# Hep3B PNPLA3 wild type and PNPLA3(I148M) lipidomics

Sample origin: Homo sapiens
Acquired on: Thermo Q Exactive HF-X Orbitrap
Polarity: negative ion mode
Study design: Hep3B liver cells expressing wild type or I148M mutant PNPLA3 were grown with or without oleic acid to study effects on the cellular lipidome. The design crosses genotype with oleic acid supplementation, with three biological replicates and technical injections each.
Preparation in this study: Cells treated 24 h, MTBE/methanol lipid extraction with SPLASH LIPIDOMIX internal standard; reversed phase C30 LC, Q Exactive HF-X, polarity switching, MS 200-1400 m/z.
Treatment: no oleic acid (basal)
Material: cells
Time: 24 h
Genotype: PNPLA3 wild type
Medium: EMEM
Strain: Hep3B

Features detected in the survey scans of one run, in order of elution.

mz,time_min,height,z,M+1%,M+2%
326.1877,12.33,4.3e4,-,-,-
243.1600,12.33,3.7e4,-,-,-
687.4973,12.34,2.8e5,1,49,16
923.5837,12.34,1.5e5,-,-,-
964.5514,12.34,1.0e5,1,52,-
1064.6567,12.34,6.5e4,-,-,-
484.4454,12.34,4.0e4,-,-,-
898.5705,12.36,8.5e4,-,-,-
990.5665,12.36,8.1e4,-,-,-
724.5294,12.36,8.0e4,-,-,-
207.0883,12.36,7.1e4,-,-,-
356.1440,12.36,4.6e4,-,-,-
959.5385,12.36,4.4e4,-,-,-
911.5759,12.37,1.3e5,-,-,-
300.0966,12.37,7.6e4,-,-,-
972.5956,12.37,6.3e4,-,-,-
239.0923,12.37,5.6e4,-,-,-
728.4862,12.37,3.9e4,-,-,-
857.6020,12.39,2.0e5,-,-,-
762.5663,12.39,2.0e5,-,-,-
713.5127,12.39,1.1e5,-,-,-
905.5599,12.39,4.8e4,-,-,-
271.2282,12.39,3.7e4,-,-,-
914.5361,12.40,2.0e5,-,-,-
981.5704,12.40,1.4e5,-,-,-
562.5204,12.40,9.4e4,-,-,-
801.6143,12.42,2.4e5,-,-,-
808.5109,12.42,1.7e5,-,-,-
1563.1381,12.42,1.2e5,-,-,-
1509.1595,12.43,2.3e5,1,76,-
794.5629,12.44,3.6e5,-,-,-
784.9303,12.44,3.1e5,-,-,-
908.5202,12.44,3.0e5,-,-,-
1612.1529,12.44,2.1e5,1,127,-
1500.1004,12.44,1.8e5,1,103,-
1588.1532,12.44,1.7e5,1,110,-
772.2689,12.46,3.0e5,-,-,-
1535.1721,12.46,2.4e5,1,106,-
785.9457,12.46,1.2e5,-,-,-
1606.1244,12.47,2.6e5,1,70,-
1639.1727,12.47,2.4e5,1,114,98
955.5562,12.47,2.0e5,-,-,-
798.9585,12.49,3.5e5,-,-,-
439.4157,12.49,1.9e5,-,-,-
812.2835,12.50,3.4e5,-,-,-
804.4362,12.50,3.2e5,3,81,-
797.9241,12.50,2.7e5,-,-,-
769.5443,12.50,1.9e5,-,-,-
302.8317,12.50,1.8e5,-,-,-
1527.1189,12.52,2.7e5,-,-,-
807.5416,12.53,2.3e5,-,-,-
201.4000,12.53,2.0e5,-,-,-
1524.1020,12.56,3.6e5,1,94,100
918.5548,12.56,3.0e5,1,76,-
940.5505,12.57,2.6e5,-,-,-
201.3947,12.57,2.5e5,-,-,-
302.8285,12.57,2.0e5,-,-,-
935.5388,12.59,3.3e5,-,-,-
837.5511,12.59,2.3e5,-,-,-
886.6106,12.60,2.6e5,-,-,-
207.6530,12.60,1.4e5,-,-,-
834.6032,12.62,3.6e5,-,-,-
804.3870,12.63,2.9e5,-,-,-
649.5145,12.65,2.0e5,-,-,-
960.5516,12.66,2.0e5,-,-,-
823.6568,12.66,1.8e5,-,-,-
207.6482,12.66,1.7e5,-,-,-
831.0218,12.67,2.6e5,-,-,-
822.5674,12.67,2.4e5,-,-,-
1658.1572,12.67,2.1e5,1,141,-
1624.1478,12.67,1.2e5,-,-,-
425.4000,12.69,1.3e5,-,-,-
716.8688,12.72,1.9e5,-,-,-
1544.0860,12.72,1.5e5,-,-,-
214.1347,12.73,1.5e5,-,-,-
772.5789,12.75,2.5e5,-,-,-
710.6502,12.75,1.7e5,-,-,-
722.1496,12.75,1.3e5,-,-,-
207.8992,12.75,8.5e4,-,-,-
1572.1146,12.76,1.9e5,-,-,-
803.6198,12.76,1.8e5,-,-,-
244.9852,12.76,1.3e5,-,-,-
846.4806,12.78,2.4e5,-,-,-
831.0348,12.79,1.8e5,-,-,-
281.2493,12.79,1.7e5,-,-,-
1570.1018,12.79,1.7e5,1,115,-
756.5497,12.79,1.2e5,-,-,-
736.6799,12.81,2.4e5,-,-,-
748.4699,12.81,2.0e5,-,-,-
800.5455,12.81,2.0e5,-,-,-
837.6141,12.81,1.6e5,-,-,-
737.6713,12.81,1.4e5,-,-,-
742.9111,12.82,2.9e5,1,50,-
248.9731,12.82,1.3e5,-,-,-
805.9964,12.82,1.3e5,-,-,-
826.5016,12.82,1.1e5,-,-,-
762.5296,12.84,3.1e5,1,67,-
1614.1669,12.84,2.6e5,1,107,-
1640.1817,12.84,2.1e5,1,96,-
742.6022,12.85,3.6e5,-,-,-
206.9723,12.85,1.3e5,-,-,-
872.4983,12.87,3.4e5,1,46,-
878.5133,12.87,1.9e5,-,-,-
852.5761,12.87,1.8e5,-,-,-
1395.8371,12.87,1.3e5,-,-,-
984.5523,12.88,1.1e5,-,-,-
1555.1443,12.89,2.2e5,-,-,-
727.6466,12.89,1.3e5,-,-,-
701.5840,12.91,1.8e5,-,-,-
1044.8574,12.92,2.3e5,-,-,-
731.6218,12.94,1.9e5,-,-,-
1750.4051,12.94,1.4e5,-,-,-
760.3530,12.95,3.1e5,-,-,-
214.4575,12.97,3.7e5,-,-,-
850.5013,12.97,3.1e5,-,-,-
772.8032,12.98,3.3e5,-,-,-
747.6173,12.98,2.7e5,-,-,-
303.2328,12.98,1.7e5,-,-,-
766.7159,13.00,2.8e5,-,-,-
1075.8863,13.00,2.5e5,1,62,-
716.5609,13.00,1.2e5,-,-,-
664.5150,13.01,2.2e5,-,-,-
339.1997,13.01,1.3e5,-,-,-
902.5155,13.02,3.7e5,1,58,-
481.3323,13.04,1.9e5,-,-,-
878.5899,13.04,1.7e5,-,-,-
1582.0992,13.04,1.7e5,-,-,-
859.6172,13.04,1.5e5,-,-,-
857.5332,13.04,1.0e5,-,-,-
760.5146,13.05,1.8e5,-,-,-
907.6273,13.05,1.3e5,-,-,-
652.5125,13.07,1.5e5,-,-,-
874.5708,13.07,1.2e5,-,-,-
922.5158,13.07,1.2e5,-,-,-
440.4190,13.07,8.1e4,-,-,-
650.5171,13.07,6.5e4,-,-,-
866.5833,13.08,1.1e5,-,-,-
883.6163,13.08,9.1e4,-,-,-
312.1720,13.08,4.9e4,-,-,-
704.5233,13.10,1.8e5,-,-,-
1327.8111,13.10,1.6e5,1,97,41
777.6134,13.10,1.3e5,1,52,-
1140.7266,13.10,1.3e5,-,-,-
762.5295,13.10,9.7e4,-,-,-
1549.1242,13.10,8.4e4,-,-,-
879.5945,13.10,8.1e4,-,-,-
932.6382,13.10,6.5e4,-,-,-
806.5382,13.10,5.8e4,-,-,-
804.9816,13.10,5.4e4,-,-,-
280.9830,13.11,6.6e4,-,-,-
984.5513,13.11,6.4e4,-,-,-
888.5776,13.11,5.7e4,-,-,-
733.5559,13.11,4.9e4,-,-,-
960.5506,13.13,1.4e5,-,-,-
1590.1674,13.13,1.3e5,1,96,-
1574.1348,13.13,7.1e4,1,97,-
1570.1037,13.13,6.0e4,-,-,-
918.5548,13.13,4.6e4,-,-,-
201.1443,13.13,4.2e4,-,-,-
940.5501,13.14,1.7e5,1,40,-
214.4520,13.14,1.4e5,-,-,-
934.5348,13.14,1.0e5,-,-,-
1564.1468,13.14,1.0e5,1,75,-
705.5271,13.14,9.3e4,-,-,-
821.5666,13.14,9.2e4,-,-,-
285.2073,13.14,5.1e4,-,-,-
844.5919,13.14,4.7e4,-,-,-
1028.5376,13.16,6.7e4,-,-,-
1380.8439,13.17,2.8e5,-,-,-
816.5729,13.17,2.7e5,-,-,-
830.6852,13.17,1.6e5,-,-,-
1616.1826,13.17,1.3e5,1,97,-
830.6659,13.17,1.2e5,-,-,-
914.5522,13.17,8.7e4,-,-,-
241.9961,13.17,8.6e4,-,-,-
887.5787,13.17,8.5e4,-,-,-
761.5167,13.17,7.4e4,-,-,-
772.5764,13.17,6.2e4,-,-,-
757.6460,13.17,5.9e4,-,-,-
851.5659,13.17,5.2e4,-,-,-
297.2435,13.17,4.6e4,-,-,-
738.5102,13.17,4.1e4,-,-,-
856.5287,13.18,2.3e5,-,-,-
843.5449,13.18,1.1e5,-,-,-
233.9303,13.18,9.6e4,-,-,-
1533.0895,13.18,7.3e4,-,-,-
207.6481,13.18,5.5e4,-,-,-
667.5143,13.18,4.8e4,-,-,-
239.0924,13.18,4.4e4,-,-,-
229.1443,13.18,3.8e4,-,-,-
1502.1163,13.20,2.0e5,1,76,37
1486.0825,13.20,1.9e5,1,77,41
830.5003,13.20,1.5e5,1,59,-
214.1346,13.20,1.4e5,-,-,-
742.1650,13.20,1.3e5,1,53,-
830.5183,13.20,1.1e5,-,-,-
727.6474,13.20,9.7e4,-,-,-
838.5982,13.20,7.7e4,-,-,-
860.5507,13.20,7.2e4,-,-,-
1045.8592,13.20,6.7e4,-,-,-
1596.1165,13.20,6.6e4,-,-,-
800.5447,13.20,6.5e4,-,-,-
827.5115,13.20,6.5e4,-,-,-
748.5120,13.20,6.4e4,-,-,-
944.5738,13.20,6.3e4,-,-,-
947.5043,13.20,4.9e4,-,-,-
822.5655,13.20,4.8e4,-,-,-
924.5089,13.20,3.9e4,-,-,-
878.5140,13.21,3.3e5,1,49,-
872.4980,13.21,3.1e5,1,39,-
1379.8423,13.21,2.9e5,-,-,-
1529.1342,13.21,2.5e5,1,41,-
736.6805,13.21,1.1e5,-,-,-
748.4701,13.21,1.1e5,-,-,-
1381.8477,13.21,1.0e5,-,-,-
751.5413,13.21,8.1e4,-,-,-
961.5528,13.21,7.7e4,-,-,-
1509.0727,13.21,7.2e4,-,-,-
830.1497,13.21,7.1e4,-,-,-
1512.0998,13.21,6.3e4,-,-,-
737.6707,13.21,5.6e4,-,-,-
797.9658,13.21,4.8e4,-,-,-
748.6170,13.21,4.1e4,-,-,-
834.6012,13.23,1.6e5,-,-,-
837.6120,13.23,6.6e4,-,-,-
736.5849,13.23,6.6e4,-,-,-
257.1757,13.23,5.9e4,-,-,-
941.6102,13.23,5.3e4,-,-,-
1008.4726,13.23,5.2e4,-,-,-
207.6531,13.23,5.0e4,-,-,-
215.0922,13.23,3.6e4,-,-,-
853.6446,13.24,2.8e5,1,51,-
966.5664,13.24,2.1e5,-,-,-
940.4858,13.24,1.1e5,1,58,-
946.5009,13.24,8.9e4,-,-,-
826.5015,13.24,8.3e4,-,-,-
1597.1206,13.24,8.1e4,-,-,-
823.6591,13.24,6.4e4,-,-,-
748.5701,13.24,4.7e4,-,-,-
1017.8383,13.24,4.4e4,-,-,-
484.4456,13.24,4.2e4,-,-,-
801.5736,13.26,3.0e5,-,-,-
847.5844,13.26,8.6e4,-,-,-
831.0318,13.26,7.3e4,-,-,-
869.6106,13.26,7.1e4,-,-,-
825.6346,13.26,6.7e4,-,-,-
812.5860,13.26,6.0e4,-,-,-
854.5436,13.26,5.8e4,-,-,-
804.9951,13.26,4.4e4,-,-,-
243.1600,13.26,4.1e4,-,-,-
869.5639,13.26,4.1e4,-,-,-
581.1381,13.26,4.0e4,-,-,-
915.5988,13.27,3.5e5,1,50,-
820.5644,13.27,7.2e4,-,-,-
216.8793,13.27,5.2e4,-,-,-
212.9989,13.27,4.3e4,-,-,-
227.0923,13.29,5.7e4,-,-,-
690.5305,13.29,5.4e4,-,-,-
340.2033,13.29,4.0e4,-,-,-
901.5842,13.30,1.0e5,1,68,-
800.5597,13.30,1.0e5,-,-,-
968.5726,13.30,5.8e4,-,-,-
751.5342,13.30,5.4e4,-,-,-
239.1288,13.30,4.1e4,-,-,-
439.4157,13.31,1.8e5,-,-,-
763.6044,13.31,1.0e5,-,-,-
1025.5584,13.31,1.0e5,1,48,-
778.6378,13.31,9.2e4,-,-,-
1019.5384,13.31,6.7e4,-,-,-
242.1760,13.31,4.1e4,-,-,-
539.5051,13.31,3.8e4,-,-,-
844.5372,13.31,3.6e4,-,-,-
1675.1699,13.33,6.1e4,1,88,-
622.5420,13.33,5.7e4,-,-,-
232.9313,13.33,4.9e4,-,-,-
935.5394,13.33,4.6e4,-,-,-
326.1875,13.33,4.5e4,-,-,-
816.6346,13.33,4.2e4,-,-,-
811.5798,13.34,1.1e5,-,-,-
873.6703,13.34,7.0e4,1,56,-
295.2278,13.34,4.4e4,-,-,-
1102.5398,13.34,4.0e4,-,-,-
299.2591,13.34,3.8e4,-,-,-
212.9788,13.36,3.0e5,-,-,-
842.5922,13.36,2.3e5,1,75,-
777.6369,13.36,1.8e5,-,-,-
877.5820,13.36,1.7e5,-,-,-
862.5987,13.36,1.6e5,1,71,-
842.5344,13.36,1.5e5,-,-,-
967.5692,13.36,1.3e5,-,-,-
799.6105,13.36,1.3e5,-,-,-
764.5222,13.36,5.4e4,-,-,-
1345.7988,13.36,4.8e4,-,-,-
486.9967,13.36,4.3e4,-,-,-
910.5205,13.36,4.0e4,-,-,-
1383.8362,13.37,6.2e4,1,74,-
1150.7474,13.39,2.4e5,1,62,35
822.5276,13.39,7.9e4,1,66,-
1380.8442,13.40,5.5e4,-,-,-
214.4547,13.40,5.4e4,-,-,-
1008.5392,13.40,4.2e4,-,-,-
1353.8252,13.42,3.3e5,1,78,36
1421.8119,13.42,6.5e4,1,79,-
848.5436,13.43,8.6e4,1,68,-
629.4813,13.43,5.6e4,-,-,-
892.6075,13.45,7.6e4,1,50,-
1166.7429,13.45,7.4e4,1,65,-
1193.7626,13.45,6.0e4,-,-,-
1030.7052,13.46,3.1e5,1,62,27
904.6202,13.46,3.1e5,1,69,82
853.5795,13.46,5.4e4,-,-,-
704.5238,13.48,2.0e5,1,39,-
860.5619,13.48,9.3e4,1,42,-
1078.7272,13.48,4.5e4,-,-,-
786.6112,13.48,4.5e4,-,-,-
212.9645,13.49,4.6e4,-,-,-
455.4110,13.51,5.1e4,-,-,-
723.4890,13.51,4.6e4,-,-,-
655.4968,13.52,5.7e4,-,-,-
948.5497,13.52,5.1e4,-,-,-
1066.6725,13.54,3.4e5,1,60,25
1251.7945,13.54,1.5e5,1,94,31
907.6264,13.54,1.4e5,-,-,-
674.5138,13.54,4.4e4,-,-,-
808.5659,13.54,4.2e4,-,-,-
610.5412,13.55,5.6e4,-,-,-
892.5315,13.55,4.8e4,-,-,-
211.0972,13.55,4.2e4,-,-,-
932.6383,13.55,3.9e4,-,-,-
762.5662,13.56,3.1e5,1,54,-
841.6465,13.56,2.7e5,1,54,22
824.5429,13.56,2.0e5,1,50,-
941.6125,13.56,1.1e5,-,-,-
840.6140,13.56,5.1e4,-,-,-
645.1507,13.56,4.2e4,-,-,-
874.6093,13.58,1.1e5,1,58,-
636.5195,13.58,5.0e4,-,-,-
922.5135,13.58,4.9e4,-,-,-
860.5414,13.59,2.9e5,1,55,-
568.5313,13.59,2.4e5,1,45,-
853.5259,13.59,5.0e4,-,-,-
768.1499,13.59,4.4e4,-,-,-
1528.1306,13.59,4.0e4,-,-,-
932.5728,13.59,4.0e4,-,-,-
1605.1801,13.59,3.8e4,-,-,-
904.5308,13.61,3.0e5,1,47,19
898.5153,13.61,1.7e5,1,57,22
859.6209,13.61,1.5e5,-,-,-
972.5186,13.61,1.2e5,1,33,-
966.5012,13.61,9.0e4,1,40,-
882.5423,13.61,8.4e4,1,62,-
1538.1174,13.61,7.8e4,1,80,56
1500.1015,13.61,6.1e4,1,64,-
928.5306,13.61,5.7e4,1,56,-
1562.1186,13.61,5.6e4,-,-,-
986.5653,13.61,5.2e4,-,-,-
1568.1611,13.61,4.5e4,1,78,-
681.5119,13.61,4.5e4,-,-,-
835.5794,13.61,3.8e4,-,-,-
913.5993,13.62,1.1e5,-,-,-
768.9476,13.62,6.3e4,-,-,-
1034.4888,13.62,4.2e4,-,-,-
814.5141,13.62,3.8e4,-,-,-
798.5278,13.64,3.0e5,1,45,-
789.5851,13.64,1.6e5,-,-,-
1542.1472,13.64,7.1e4,1,104,-
214.4536,13.64,6.9e4,-,-,-
852.5161,13.64,5.9e4,-,-,-
980.5840,13.64,5.0e4,-,-,-
762.3830,13.64,4.8e4,-,-,-
774.8058,13.64,4.3e4,-,-,-
748.5704,13.64,4.3e4,-,-,-
758.6507,13.64,3.7e4,-,-,-
887.5836,13.65,2.0e5,1,35,-
860.4974,13.65,5.0e4,-,-,-
954.5679,13.67,1.3e5,-,-,-
866.5169,13.67,8.8e4,1,48,-
1580.1645,13.67,4.7e4,1,83,-
748.6170,13.67,4.4e4,-,-,-
851.5636,13.67,4.1e4,-,-,-
807.5749,13.68,3.2e5,1,28,-
924.5952,13.68,2.8e5,1,59,23
895.6274,13.68,5.8e4,-,-,-
1022.5534,13.68,4.0e4,1,73,-
551.5414,13.68,3.9e4,-,-,-
912.5957,13.70,1.6e5,-,-,-
903.5988,13.71,2.9e5,1,58,26
992.5823,13.71,7.5e4,1,67,-
950.6096,13.71,7.2e4,-,-,-
1367.8411,13.73,1.7e5,1,75,34
1261.8161,13.73,1.3e5,1,89,34
955.5693,13.73,5.5e4,-,-,-
871.6568,13.73,5.0e4,-,-,-
885.6326,13.73,4.0e4,-,-,-
894.6240,13.74,8.5e4,-,-,-
876.5774,13.74,6.3e4,-,-,-
1040.6557,13.74,5.8e4,1,68,-
288.9365,13.74,5.1e4,-,-,-
1180.7580,13.76,1.4e5,1,74,33
1133.7047,13.76,6.0e4,1,60,-
